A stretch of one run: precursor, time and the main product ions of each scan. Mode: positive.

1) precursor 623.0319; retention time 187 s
289.9310; 678 | 331.9436; 1081 | 351.9506; 725 | 393.9633; 2122 | 413.9712; 1367 | 415.9659; 1339 | 455.9820; 1930 | 457.9788; 512 | 475.9899; 1831 | 477.9850; 3620 | 540.0037; 9035 | 541.0057; 874 | 558.0150; 3025 | 623.0314; 10000

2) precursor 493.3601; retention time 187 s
100.0824; 1506 | 113.0320; 10000 | 147.0564; 919 | 164.0856; 1322 | 236.1851; 3357 | 254.1964; 7534 | 255.2000; 1362 | 316.2157; 1323 | 334.2266; 1104 | 335.2964; 910 | 350.2609; 879 | 363.2910; 1401 | 381.3033; 8818 | 382.3059; 2469

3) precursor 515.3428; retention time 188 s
222.1314; 373 | 276.1791; 430 | 306.1904; 556 | 335.2220; 353 | 388.2389; 10000 | 389.2426; 2444 | 390.2459; 257 | 396.2447; 302 | 428.2713; 1781 | 429.2731; 473 | 515.3433; 3723

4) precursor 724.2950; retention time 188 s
123.0900; 9780 | 124.0932; 1025 | 151.0885; 1404 | 154.0626; 2493 | 193.1047; 952 | 299.1517; 4709 | 300.1536; 1257 | 320.1379; 2803 | 321.1440; 844 | 399.2086; 1447 | 470.2487; 10000 | 471.2544; 3108 | 692.2659; 1854 | 693.2727; 879

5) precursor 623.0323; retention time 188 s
289.9304; 644 | 331.9437; 1150 | 351.9512; 807 | 393.9643; 2061 | 413.9707; 1274 | 415.9666; 1346 | 455.9828; 1902 | 457.9793; 597 | 475.9898; 2244 | 477.9855; 3341 | 540.0044; 8991 | 541.0059; 1032 | 558.0157; 3095 | 623.0320; 10000

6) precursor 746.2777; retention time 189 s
297.0773; 103 | 371.1787; 113 | 398.0755; 485 | 471.2322; 83 | 611.2955; 89 | 645.2818; 128 | 660.2012; 283 | 661.2125; 95 | 686.2488; 103 | 714.2474; 658 | 715.2534; 271 | 716.2491; 134 | 718.2778; 170 | 746.2778; 10000

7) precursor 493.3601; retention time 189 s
100.0833; 1869 | 113.0321; 10000 | 146.0939; 857 | 147.0572; 2054 | 164.0854; 3252 | 236.1854; 1869 | 254.1973; 7056 | 255.2009; 1294 | 316.2176; 1088 | 334.2292; 990 | 342.2342; 867 | 363.2932; 1224 | 381.3035; 6719 | 382.3069; 1974

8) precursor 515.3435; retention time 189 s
276.1804; 479 | 306.1931; 764 | 388.2386; 10000 | 389.2421; 2808 | 390.2437; 366 | 396.2451; 641 | 428.2717; 3335 | 429.2760; 732 | 430.2752; 202 | 515.3427; 4431

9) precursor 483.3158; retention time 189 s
263.0334; 236 | 319.0990; 320 | 343.1925; 461 | 345.2043; 1533 | 372.2415; 208 | 375.1649; 651 | 408.2213; 1572 | 409.2251; 465 | 410.2152; 579 | 444.2010; 426 | 445.2076; 217 | 446.1956; 348 | 481.2972; 282 | 483.3158; 10000

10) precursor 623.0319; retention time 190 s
289.9306; 639 | 331.9436; 931 | 351.9506; 894 | 393.9640; 2238 | 413.9715; 1383 | 415.9661; 1332 | 455.9831; 1870 | 457.9791; 615 | 475.9897; 2142 | 477.9855; 3574 | 540.0040; 9050 | 541.0076; 1012 | 558.0151; 2931 | 623.0317; 10000

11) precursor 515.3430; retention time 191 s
276.1791; 578 | 306.1920; 1053 | 388.2385; 10000 | 389.2419; 2546 | 390.2444; 355 | 396.2429; 831 | 428.2719; 2939 | 429.2742; 748 | 515.3419; 4292

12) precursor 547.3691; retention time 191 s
276.1807; 4055 | 277.1855; 765 | 375.1670; 1376 | 385.2729; 479 | 388.2382; 10000 | 389.2422; 2424 | 403.2855; 1056 | 420.2664; 942 | 431.2326; 460 | 448.2348; 471 | 509.2726; 533 | 515.3456; 2107 | 516.3442; 1035 | 547.3699; 7158

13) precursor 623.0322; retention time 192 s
289.9318; 568 | 331.9439; 970 | 351.9513; 714 | 393.9641; 2083 | 413.9706; 1207 | 415.9669; 1293 | 455.9834; 1580 | 457.9793; 471 | 475.9900; 1972 | 477.9862; 3488 | 540.0044; 8856 | 541.0048; 1015 | 558.0154; 2667 | 623.0319; 10000

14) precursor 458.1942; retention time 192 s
120.0751; 2576 | 168.0803; 1708 | 354.2100; 4387 | 355.2153; 1013 | 356.2077; 1400 | 368.2269; 1447 | 390.1890; 10000 | 391.1933; 2463 | 392.1870; 6118 | 404.2048; 3513 | 406.2028; 1823 | 422.2151; 983 | 426.1668; 1805 | 428.1619; 1753

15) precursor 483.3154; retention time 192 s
319.0993; 956 | 343.1881; 447 | 345.2070; 1678 | 372.2440; 1034 | 375.1641; 1705 | 408.2216; 10000 | 409.2236; 2822 | 410.2182; 4631 | 411.2230; 773 | 444.1997; 2230 | 445.2030; 611 | 446.1971; 2844 | 447.2034; 440 | 483.3138; 7119

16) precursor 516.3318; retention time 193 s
116.0436; 707 | 193.1028; 483 | 306.1949; 3459 | 307.1941; 587 | 388.2382; 6484 | 389.2398; 1164 | 390.2410; 464 | 394.2888; 791 | 396.2441; 1952 | 397.2467; 600 | 428.2708; 9976 | 429.2767; 2091 | 430.2805; 532 | 516.3272; 10000

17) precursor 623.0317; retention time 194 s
289.9305; 631 | 331.9434; 869 | 351.9516; 697 | 393.9633; 2038 | 413.9709; 1270 | 415.9671; 1273 | 455.9829; 1530 | 457.9784; 563 | 475.9901; 1851 | 477.9849; 3240 | 540.0040; 8807 | 541.0059; 951 | 558.0153; 2893 | 623.0314; 10000

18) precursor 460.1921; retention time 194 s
120.0749; 2549 | 168.0801; 1418 | 354.2110; 4194 | 355.2153; 1133 | 356.2111; 1298 | 368.2280; 1151 | 390.1885; 10000 | 391.1943; 2285 | 392.1864; 5288 | 393.1887; 1396 | 404.2061; 2603 | 406.2046; 1715 | 426.1658; 1404 | 428.1634; 1488

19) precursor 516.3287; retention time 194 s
116.0444; 1095 | 193.1023; 646 | 277.2393; 712 | 306.1933; 4011 | 307.1975; 854 | 334.2668; 739 | 388.2426; 1353 | 394.2894; 980 | 395.2851; 1024 | 396.2423; 2676 | 428.2715; 10000 | 429.2733; 2747 | 480.2433; 1029 | 516.3266; 8447

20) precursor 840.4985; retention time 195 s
116.0434; 1372 | 156.0791; 4744 | 213.1421; 2517 | 243.1546; 1420 | 270.1929; 3074 | 359.1339; 2605 | 397.2993; 10000 | 398.3025; 2656 | 444.1900; 6748 | 445.1929; 2039 | 482.3547; 1298 | 571.2935; 4009 | 572.2961; 1552 | 840.4979; 2622

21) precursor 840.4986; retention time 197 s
116.0434; 1448 | 156.0791; 4375 | 213.1421; 2500 | 243.1550; 1442 | 270.1928; 3118 | 359.1339; 2612 | 397.2990; 10000 | 398.3025; 2659 | 444.1898; 6963 | 445.1933; 1969 | 482.3546; 1288 | 571.2936; 4233 | 572.2966; 1527 | 840.4980; 2815

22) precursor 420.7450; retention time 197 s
100.0827; 10000 | 116.0436; 4084 | 121.0380; 2296 | 126.9950; 847 | 137.1080; 2263 | 150.0670; 872 | 182.0432; 5459 | 201.1041; 1558 | 243.1555; 2407 | 270.1926; 2954 | 331.1375; 4224 | 355.2503; 1153 | 359.1328; 3074 | 397.2984; 3018

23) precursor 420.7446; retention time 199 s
100.0827; 10000 | 101.0859; 776 | 116.0434; 3660 | 121.0380; 2474 | 126.9956; 896 | 137.1078; 1714 | 154.0454; 763 | 182.0432; 4475 | 201.1045; 1073 | 243.1552; 1776 | 270.1922; 1783 | 331.1377; 3511 | 359.1341; 2123 | 397.2985; 2390

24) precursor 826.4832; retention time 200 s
116.0434; 2332 | 182.0435; 682 | 270.1928; 4702 | 271.1962; 844 | 331.1372; 1137 | 359.1337; 4170 | 360.1365; 889 | 444.1900; 10000 | 445.1934; 2795 | 446.1912; 755 | 513.2753; 697 | 557.2775; 1589 | 598.3301; 628 | 826.4822; 1064

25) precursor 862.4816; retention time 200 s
359.1356; 68 | 412.1569; 89 | 444.1910; 81 | 484.1878; 90 | 530.3452; 128 | 531.3512; 58 | 537.2529; 52 | 593.2776; 755 | 594.2794; 227 | 595.2805; 64 | 708.3414; 757 | 709.3436; 347 | 710.3438; 78 | 862.4808; 10000

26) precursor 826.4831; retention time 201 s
116.0434; 2482 | 182.0435; 692 | 270.1930; 4802 | 271.1964; 860 | 331.1379; 1255 | 359.1341; 4121 | 360.1372; 934 | 444.1904; 10000 | 445.1931; 2688 | 446.1910; 714 | 513.2762; 671 | 557.2775; 1621 | 598.3308; 648 | 826.4826; 1000

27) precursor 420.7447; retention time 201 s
100.0828; 10000 | 101.0859; 760 | 116.0432; 3770 | 121.0384; 2103 | 137.1075; 1930 | 182.0432; 4958 | 201.1036; 1144 | 243.1550; 1794 | 270.1923; 2410 | 331.1369; 4114 | 332.1417; 937 | 355.2487; 898 | 359.1335; 2242 | 397.2986; 2810

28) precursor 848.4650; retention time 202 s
156.0791; 91 | 157.0852; 63 | 398.3065; 109 | 399.3040; 118 | 447.1926; 108 | 483.3181; 83 | 530.3434; 251 | 531.3423; 72 | 551.2701; 70 | 597.2667; 172 | 694.3275; 1847 | 695.3290; 773 | 696.3327; 271 | 848.4647; 10000

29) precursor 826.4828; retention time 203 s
116.0434; 2686 | 182.0435; 807 | 270.1929; 4917 | 271.1960; 869 | 331.1377; 1486 | 359.1339; 4514 | 360.1369; 987 | 444.1900; 10000 | 445.1932; 2791 | 446.1909; 728 | 513.2759; 771 | 557.2770; 1591 | 598.3302; 603 | 826.4812; 1022

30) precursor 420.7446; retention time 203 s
100.0829; 10000 | 116.0434; 3740 | 121.0384; 2264 | 126.9952; 966 | 137.1072; 1991 | 154.0455; 924 | 182.0432; 5479 | 201.1042; 1223 | 243.1548; 1913 | 270.1932; 2124 | 331.1373; 3599 | 355.2491; 1119 | 359.1334; 2483 | 397.2981; 2715

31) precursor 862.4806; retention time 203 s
412.1592; 106 | 444.1888; 104 | 484.1823; 64 | 571.2963; 56 | 593.2766; 694 | 594.2802; 248 | 595.2819; 56 | 708.3421; 676 | 709.3455; 248 | 710.3475; 86 | 862.4806; 10000

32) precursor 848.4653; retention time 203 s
156.0813; 77 | 398.3021; 109 | 399.3053; 84 | 400.3078; 54 | 447.1949; 58 | 530.3419; 57 | 551.2603; 104 | 597.2744; 133 | 598.2852; 55 | 694.3269; 1813 | 695.3290; 707 | 696.3297; 181 | 697.3323; 51 | 848.4649; 10000

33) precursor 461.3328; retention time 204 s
136.0504; 5356 | 137.0537; 765 | 153.0791; 1783 | 154.0832; 386 | 167.0964; 228 | 168.0804; 10000 | 169.0836; 835 | 185.1085; 6470 | 186.1105; 776 | 291.1901; 395 | 323.2221; 5254 | 324.2250; 1381 | 424.2565; 207

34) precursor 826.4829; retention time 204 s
116.0433; 2744 | 182.0434; 854 | 222.1325; 682 | 270.1929; 4736 | 271.1964; 837 | 331.1382; 1373 | 359.1336; 4324 | 360.1374; 968 | 444.1901; 10000 | 445.1931; 2646 | 446.1909; 758 | 513.2753; 692 | 557.2775; 1437 | 826.4818; 1016

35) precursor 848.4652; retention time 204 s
551.2659; 77 | 579.2682; 52 | 597.2712; 137 | 598.2692; 64 | 694.3273; 2059 | 695.3303; 693 | 696.3273; 254 | 697.3317; 61 | 848.4643; 10000

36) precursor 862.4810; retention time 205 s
156.0778; 55 | 359.1325; 79 | 412.1612; 187 | 444.1920; 85 | 445.1890; 58 | 462.2029; 73 | 466.1748; 56 | 484.1903; 72 | 593.2758; 770 | 594.2808; 167 | 708.3439; 668 | 709.3471; 279 | 710.3482; 86 | 862.4802; 10000

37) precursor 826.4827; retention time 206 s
116.0433; 2769 | 182.0431; 844 | 222.1321; 2141 | 270.1927; 4773 | 271.1964; 833 | 331.1375; 1492 | 335.2230; 1469 | 359.1337; 4600 | 360.1365; 912 | 444.1901; 10000 | 445.1935; 2812 | 446.1911; 701 | 557.2775; 1520 | 826.4817; 943

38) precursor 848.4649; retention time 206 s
579.2664; 50 | 597.2725; 166 | 598.2698; 55 | 694.3271; 2057 | 695.3295; 796 | 696.3314; 202 | 848.4651; 10000

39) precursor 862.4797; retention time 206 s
156.0799; 358 | 182.0922; 149 | 462.2009; 136 | 463.2019; 143 | 590.3126; 125 | 593.2800; 846 | 594.2756; 356 | 708.3403; 694 | 709.3453; 273 | 710.3085; 124 | 710.3514; 127 | 803.3097; 120 | 860.4667; 250 | 862.4800; 10000

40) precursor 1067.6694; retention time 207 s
294.1783; 57 | 326.1958; 89 | 681.3793; 112 | 703.4362; 176 | 704.4395; 63 | 1065.6541; 544 | 1067.6696; 10000

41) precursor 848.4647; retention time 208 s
140.0794; 147 | 184.0221; 346 | 207.0144; 125 | 337.0243; 309 | 551.2595; 114 | 561.0623; 126 | 597.2703; 138 | 694.3275; 1921 | 695.3293; 947 | 696.3270; 393 | 752.2401; 120 | 788.2139; 128 | 790.2283; 110 | 848.4642; 10000

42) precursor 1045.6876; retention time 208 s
142.0622; 830 | 144.0415; 937 | 181.0771; 941 | 213.1053; 2715 | 294.1693; 4839 | 295.1723; 833 | 326.1975; 10000 | 327.1998; 2051 | 439.2854; 646 | 720.4860; 980 | 817.5352; 1467 | 818.5361; 512 | 1013.6584; 1142 | 1045.6870; 2019

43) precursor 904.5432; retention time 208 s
100.0832; 2292 | 120.0544; 481 | 134.0712; 545 | 248.1495; 1114 | 276.1467; 1061 | 290.1197; 667 | 340.2506; 635 | 343.1915; 466 | 403.2524; 10000 | 404.2555; 2678 | 501.3407; 1013 | 516.3411; 569 | 776.4991; 1404 | 777.5024; 945

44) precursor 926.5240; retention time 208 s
609.4040; 76 | 651.3676; 57 | 926.5251; 10000

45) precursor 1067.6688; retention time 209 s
326.1987; 87 | 327.1994; 52 | 542.3160; 65 | 681.3853; 227 | 682.3840; 103 | 703.4406; 144 | 704.4510; 63 | 952.6125; 72 | 1035.6652; 51 | 1065.6505; 263 | 1067.6689; 10000

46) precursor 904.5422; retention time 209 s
100.0827; 2415 | 120.0541; 386 | 134.0710; 565 | 248.1496; 1108 | 276.1464; 1010 | 290.1197; 583 | 340.2502; 737 | 343.1918; 451 | 403.2522; 10000 | 404.2551; 2710 | 501.3397; 983 | 516.3387; 514 | 776.4976; 1381 | 777.5033; 797

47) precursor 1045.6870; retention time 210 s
142.0623; 900 | 144.0419; 723 | 181.0766; 931 | 213.1053; 2698 | 294.1689; 3975 | 295.1726; 795 | 326.1969; 10000 | 327.2007; 1998 | 439.2858; 653 | 720.4785; 1069 | 817.5367; 1252 | 1013.6624; 947 | 1014.6656; 701 | 1045.6860; 2115

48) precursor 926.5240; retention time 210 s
609.4014; 61 | 681.3777; 54 | 926.5238; 10000

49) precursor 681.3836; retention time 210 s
215.0699; 72 | 248.1149; 61 | 251.1088; 248 | 252.1193; 76 | 276.1089; 119 | 279.1449; 311 | 280.1471; 75 | 425.2093; 1812 | 426.2133; 361 | 427.2153; 97 | 439.2306; 69 | 507.2934; 468 | 508.2935; 125 | 681.3840; 10000

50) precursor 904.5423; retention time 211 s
100.0827; 2551 | 134.0714; 526 | 248.1490; 1466 | 276.1461; 1274 | 290.1198; 614 | 340.2502; 870 | 343.1917; 499 | 403.2523; 10000 | 404.2561; 2656 | 405.2588; 415 | 501.3405; 882 | 516.3397; 582 | 776.4973; 1339 | 777.5021; 738

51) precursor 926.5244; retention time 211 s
609.3953; 81 | 651.3664; 75 | 926.5250; 10000

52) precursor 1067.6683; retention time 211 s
326.1991; 85 | 542.3152; 61 | 542.8151; 57 | 576.3941; 71 | 681.3801; 88 | 703.4410; 74 | 1065.6577; 269 | 1067.6682; 10000

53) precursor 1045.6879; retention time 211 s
142.0622; 867 | 144.0407; 834 | 181.0770; 664 | 213.1061; 2537 | 294.1691; 3918 | 295.1722; 682 | 326.1970; 10000 | 327.2000; 2028 | 439.2860; 554 | 720.4803; 1121 | 817.5351; 1198 | 1013.6590; 1025 | 1014.6648; 587 | 1045.6870; 2732

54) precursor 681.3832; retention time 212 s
100.0834; 96 | 164.0824; 91 | 215.0731; 91 | 248.1084; 140 | 251.1134; 280 | 276.1084; 121 | 279.1431; 240 | 403.2137; 106 | 425.2085; 1575 | 426.2111; 288 | 427.2122; 76 | 507.2891; 555 | 508.2911; 183 | 681.3825; 10000

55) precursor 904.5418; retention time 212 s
100.0827; 2639 | 120.0542; 471 | 134.0715; 606 | 248.1497; 1357 | 276.1465; 1165 | 290.1200; 689 | 340.2500; 836 | 343.1923; 471 | 403.2523; 10000 | 404.2558; 2715 | 501.3400; 934 | 516.3411; 598 | 776.4993; 1438 | 777.5027; 792

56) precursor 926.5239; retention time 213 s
651.3688; 63 | 926.5244; 10000

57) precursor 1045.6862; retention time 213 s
142.0619; 1181 | 144.0421; 1143 | 181.0775; 712 | 211.1267; 654 | 213.1054; 2769 | 294.1692; 4287 | 295.1721; 641 | 326.1978; 10000 | 327.1995; 1895 | 720.4802; 806 | 817.5350; 1254 | 1013.6575; 1151 | 1014.6575; 737 | 1045.6855; 3589

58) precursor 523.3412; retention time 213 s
114.0645; 2172 | 116.0438; 8228 | 137.0338; 1598 | 142.0618; 3704 | 144.0412; 2443 | 193.1031; 10000 | 194.1075; 1896 | 197.1093; 1442 | 213.1053; 2554 | 294.1661; 1676 | 306.1955; 1569 | 326.1970; 3706 | 492.3289; 6094 | 493.3339; 1698

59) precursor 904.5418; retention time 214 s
100.0827; 2920 | 120.0542; 462 | 134.0714; 574 | 248.1497; 1346 | 276.1467; 1195 | 290.1198; 679 | 340.2498; 847 | 343.1920; 412 | 403.2523; 10000 | 404.2561; 2585 | 501.3406; 956 | 516.3403; 590 | 776.4984; 1471 | 777.5015; 684

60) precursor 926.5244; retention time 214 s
609.3992; 78 | 651.3663; 56 | 926.5242; 10000

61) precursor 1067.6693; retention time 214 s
326.1981; 69 | 500.3586; 55 | 703.4379; 90 | 952.6147; 61 | 1065.6455; 251 | 1067.6689; 10000

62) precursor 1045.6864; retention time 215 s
142.0624; 887 | 144.0411; 1065 | 181.0785; 837 | 213.1056; 2852 | 294.1694; 4150 | 326.1974; 10000 | 327.1998; 2137 | 439.2864; 634 | 720.4789; 760 | 817.5366; 1152 | 818.5394; 733 | 1013.6599; 1132 | 1014.6630; 752 | 1045.6885; 4568

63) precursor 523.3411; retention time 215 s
116.0434; 7344 | 137.0353; 1707 | 142.0622; 2717 | 144.0425; 2134 | 193.1029; 10000 | 194.1071; 1333 | 211.1203; 1328 | 213.1081; 1343 | 294.1654; 1292 | 304.1861; 2175 | 306.1947; 1411 | 326.1963; 1836 | 492.3299; 5781 | 493.3323; 1859

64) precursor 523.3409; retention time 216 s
116.0436; 5732 | 137.0343; 1312 | 142.0618; 2847 | 144.0414; 1412 | 193.1031; 10000 | 194.1048; 1138 | 197.1088; 1038 | 213.1060; 919 | 225.1060; 1011 | 294.1698; 1553 | 304.1887; 1074 | 306.1944; 1226 | 492.3284; 4507 | 493.3317; 1256

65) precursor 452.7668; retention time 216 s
86.0648; 1301 | 100.0827; 5835 | 120.0539; 10000 | 134.0713; 9600 | 135.0756; 1137 | 185.1449; 1423 | 213.1422; 1857 | 213.1791; 1364 | 248.1495; 5557 | 276.1484; 1130 | 340.2517; 978 | 343.1933; 1467 | 374.2361; 2917 | 403.2523; 3169

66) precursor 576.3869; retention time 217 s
108.0155; 852 | 109.0363; 617 | 125.0337; 1565 | 153.1040; 1049 | 170.1311; 956 | 306.1905; 871 | 313.2245; 632 | 428.2712; 4061 | 429.2784; 1338 | 460.3000; 1880 | 544.3617; 2486 | 545.3614; 1029 | 574.3712; 848 | 576.3891; 10000

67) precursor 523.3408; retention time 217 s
114.0635; 1361 | 116.0433; 8032 | 137.0347; 2622 | 142.0623; 2229 | 144.0415; 1985 | 193.1028; 10000 | 194.1063; 1570 | 197.1102; 1171 | 211.1161; 1584 | 225.1065; 1812 | 304.1895; 1676 | 306.1963; 1353 | 492.3281; 5898 | 493.3330; 1821

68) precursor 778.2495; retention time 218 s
100.0848; 237 | 101.0837; 143 | 139.0472; 146 | 340.2515; 176 | 403.2500; 343 | 404.2566; 189 | 430.0526; 534 | 432.0425; 150 | 467.2685; 200 | 495.2654; 272 | 692.1744; 187 | 746.2288; 528 | 747.2233; 161 | 778.2493; 10000

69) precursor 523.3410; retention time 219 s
100.0830; 1235 | 114.0633; 1420 | 116.0431; 8022 | 137.0347; 1393 | 142.0620; 2634 | 144.0427; 2129 | 193.1032; 10000 | 194.1066; 1172 | 225.1061; 1246 | 294.1698; 1577 | 304.1890; 1315 | 342.1240; 1741 | 492.3296; 4973 | 493.3294; 1509

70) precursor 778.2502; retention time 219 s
371.1715; 227 | 403.2541; 588 | 425.2615; 191 | 430.0454; 327 | 467.2675; 450 | 495.2637; 469 | 501.3341; 172 | 510.2752; 169 | 625.2665; 198 | 735.2559; 174 | 746.2234; 679 | 747.2284; 181 | 776.4617; 174 | 778.2502; 10000

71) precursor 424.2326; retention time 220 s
88.0451; 1635 | 114.0999; 1283 | 120.0746; 3708 | 356.2270; 9331 | 357.2312; 3389 | 358.2253; 2732 | 370.2421; 3735 | 371.2402; 1112 | 392.2041; 10000 | 393.2073; 2385 | 394.2016; 7188 | 395.2045; 936 | 406.2213; 3445 | 408.2188; 2245

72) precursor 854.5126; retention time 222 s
128.0811; 1069 | 156.0785; 3557 | 224.1473; 3662 | 227.1582; 1221 | 243.1549; 1854 | 270.1958; 2152 | 337.2396; 5103 | 359.1333; 1863 | 397.2993; 10000 | 398.3016; 2969 | 458.2066; 5107 | 585.3110; 3406 | 612.3447; 1061 | 854.5129; 2249

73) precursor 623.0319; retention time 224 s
289.9306; 671 | 331.9442; 1247 | 351.9514; 904 | 393.9634; 2313 | 413.9706; 1462 | 415.9673; 1347 | 455.9827; 1737 | 457.9782; 553 | 475.9901; 1956 | 477.9855; 3558 | 540.0042; 9473 | 541.0073; 979 | 558.0158; 2998 | 623.0322; 10000

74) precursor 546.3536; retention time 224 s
81.0385; 714 | 98.0660; 652 | 109.0369; 3020 | 137.0354; 1230 | 149.0736; 607 | 208.1143; 587 | 234.1330; 1106 | 252.1436; 1677 | 261.2071; 1284 | 297.1863; 10000 | 298.1894; 2113 | 299.1845; 3074 | 454.3030; 573 | 544.3581; 2021

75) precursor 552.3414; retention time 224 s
232.1167; 1229 | 260.1123; 1823 | 277.1526; 701 | 299.1847; 1315 | 300.1857; 1638 | 332.1737; 8794 | 333.1751; 2167 | 428.3058; 883 | 484.3358; 946 | 514.3836; 2062 | 515.3841; 1166 | 516.3627; 10000 | 517.3665; 3081 | 518.3701; 635

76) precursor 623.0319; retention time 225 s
289.9312; 654 | 331.9442; 1223 | 351.9516; 757 | 393.9631; 2240 | 413.9713; 1457 | 415.9668; 1190 | 455.9832; 1897 | 457.9796; 585 | 475.9902; 2013 | 477.9860; 3653 | 540.0040; 9204 | 541.0060; 883 | 558.0151; 2971 | 623.0317; 10000

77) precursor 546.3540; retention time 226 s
109.0368; 3286 | 137.0346; 564 | 172.1123; 579 | 234.1329; 1886 | 252.1446; 770 | 261.2069; 1322 | 297.1859; 10000 | 298.1907; 2416 | 299.1837; 2893 | 300.1892; 639 | 418.3235; 561 | 454.3033; 1086 | 514.3818; 801 | 544.3588; 1010

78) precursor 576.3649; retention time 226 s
107.0570; 4162 | 108.0159; 7397 | 121.0742; 4575 | 153.1044; 8030 | 166.0606; 4406 | 169.0991; 2922 | 170.1340; 3504 | 182.1003; 5330 | 222.0910; 2944 | 252.1474; 3091 | 285.2064; 3019 | 311.1993; 3019 | 321.1921; 4065 | 535.3235; 10000

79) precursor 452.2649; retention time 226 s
120.0756; 2661 | 348.2794; 5215 | 349.2861; 1257 | 362.2996; 1272 | 384.2581; 10000 | 385.2599; 2352 | 386.2570; 3289 | 398.2748; 4524 | 399.2750; 519 | 400.2725; 1242 | 416.2856; 1559 | 420.2348; 1272 | 422.2332; 765 | 434.2550; 942

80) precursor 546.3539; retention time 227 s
109.0366; 3752 | 137.0345; 616 | 172.1123; 670 | 180.0813; 693 | 234.1324; 1978 | 243.1957; 591 | 261.2067; 1279 | 297.1861; 10000 | 298.1901; 2467 | 299.1837; 3054 | 357.2095; 604 | 428.3090; 1230 | 454.3019; 1116 | 514.3840; 2849

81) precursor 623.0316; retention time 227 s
289.9317; 535 | 331.9433; 1053 | 351.9514; 767 | 393.9633; 1860 | 413.9713; 1201 | 415.9661; 1125 | 455.9828; 1829 | 457.9801; 465 | 475.9892; 1852 | 477.9854; 3161 | 540.0040; 8768 | 541.0073; 990 | 558.0153; 2748 | 623.0317; 10000

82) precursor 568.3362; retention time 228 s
210.0917; 205 | 280.1396; 407 | 293.1477; 1453 | 294.1512; 264 | 348.1691; 10000 | 349.1725; 2017 | 350.1732; 256 | 500.3322; 654 | 501.3366; 256 | 514.3466; 776 | 530.3767; 334 | 532.3593; 875 | 533.3622; 317

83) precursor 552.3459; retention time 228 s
277.1523; 484 | 332.1732; 222 | 428.3079; 3652 | 429.3115; 956 | 514.3839; 10000 | 515.3872; 3088 | 516.3799; 688 | 517.3721; 204

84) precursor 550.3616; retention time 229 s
299.1835; 518 | 428.3078; 3979 | 429.3110; 1040 | 514.3837; 10000 | 515.3870; 3357 | 516.3873; 608 | 550.3615; 202

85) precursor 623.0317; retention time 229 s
289.9306; 512 | 331.9435; 1022 | 351.9512; 559 | 393.9633; 1862 | 413.9707; 1208 | 415.9671; 985 | 455.9826; 1693 | 457.9784; 469 | 475.9891; 1817 | 477.9854; 3353 | 540.0041; 8448 | 541.0071; 920 | 558.0156; 2847 | 623.0322; 10000

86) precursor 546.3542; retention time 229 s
98.0665; 399 | 109.0365; 940 | 172.1121; 470 | 179.1098; 440 | 234.1329; 572 | 261.2070; 344 | 297.1859; 3494 | 298.1898; 807 | 299.1833; 983 | 428.3084; 3992 | 429.3111; 466 | 454.3037; 490 | 514.3839; 10000 | 515.3876; 1429

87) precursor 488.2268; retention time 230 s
334.2641; 2457 | 335.2675; 600 | 370.2424; 10000 | 371.2462; 2386 | 372.2401; 2827 | 373.2438; 481 | 406.2205; 311 | 416.2698; 586 | 452.2484; 1604 | 453.2518; 405 | 454.2457; 463

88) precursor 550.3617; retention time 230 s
109.0366; 241 | 179.1098; 205 | 297.1869; 214 | 298.1895; 289 | 299.1839; 630 | 428.3078; 3928 | 429.3120; 1056 | 514.3837; 10000 | 515.3868; 3174 | 516.3857; 635

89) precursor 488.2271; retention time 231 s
334.2645; 1366 | 335.2682; 311 | 370.2427; 10000 | 371.2461; 2474 | 372.2404; 2817 | 373.2433; 491 | 406.2205; 224 | 416.2713; 279 | 452.2487; 1584 | 453.2521; 356 | 454.2463; 492

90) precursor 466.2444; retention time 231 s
102.0621; 433 | 162.0905; 1053 | 334.2643; 1158 | 370.2426; 10000 | 371.2458; 2466 | 372.2404; 2852 | 373.2433; 441 | 398.2386; 3948 | 399.2416; 1000 | 400.2366; 1221 | 406.2204; 1528 | 408.2179; 1165 | 434.2157; 552 | 436.2139; 406

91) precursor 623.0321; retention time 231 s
289.9302; 614 | 331.9442; 869 | 351.9509; 685 | 393.9637; 1664 | 413.9696; 1065 | 415.9658; 1110 | 455.9823; 1579 | 457.9778; 518 | 475.9900; 2028 | 477.9849; 3002 | 540.0038; 8730 | 541.0076; 952 | 558.0151; 2711 | 623.0316; 10000

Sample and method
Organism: Moorena bouillonii
Instrument: impact HD
Sample: shrimp association: shrimp; setting: Guam; extract: dichloromethane-methanol (2:1); material: cyanobacterial biomass; latitude and longitude as deposited: 13.45 N, 144.66 E
Title: Moorena bouillonii extracts
